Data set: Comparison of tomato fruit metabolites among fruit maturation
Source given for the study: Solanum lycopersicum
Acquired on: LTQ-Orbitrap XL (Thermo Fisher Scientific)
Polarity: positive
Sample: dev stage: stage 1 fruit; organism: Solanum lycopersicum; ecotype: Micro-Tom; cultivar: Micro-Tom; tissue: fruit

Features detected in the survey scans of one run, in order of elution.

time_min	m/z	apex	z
2.76	149.060	2.0e5	-
2.76	467.118	1.2e5	1
2.76	131.049	1.0e5	-
2.76	508.202	6.0e4	1
2.76	148.076	4.6e4	-
2.76	327.386	3.1e4	-
2.78	485.129	1.0e5	1
2.78	250.039	8.8e4	-
2.78	305.065	6.9e4	1
2.78	468.186	6.7e4	1
2.78	166.102	4.8e4	-
2.78	432.223	4.4e4	-
2.78	549.175	3.1e4	-
2.78	549.156	3.0e4	-
2.78	271.075	2.7e4	-
2.80	166.082	2.5e5	1
2.80	369.112	5.7e4	-
2.80	120.083	5.6e4	-
2.80	458.202	3.9e4	-
2.80	446.202	3.8e4	-
2.83	166.090	2.5e5	1
2.83	166.083	2.4e5	1
2.83	166.092	1.4e5	1
2.83	382.186	9.7e4	1
2.83	199.000	4.5e4	-
2.83	327.371	4.0e4	-
2.83	166.062	3.6e4	-
2.83	502.155	3.4e4	-
2.83	166.063	3.3e4	-
2.85	209.128	1.8e5	1
2.85	166.093	1.1e5	1
2.85	166.101	5.3e4	-
2.90	198.997	4.0e4	-
2.90	327.376	3.4e4	-
2.92	141.055	3.8e4	-
2.95	130.526	4.1e4	-
2.95	138.091	3.2e4	-
2.98	199.096	8.2e4	-
2.98	234.134	8.1e4	-
2.98	262.165	7.5e4	-
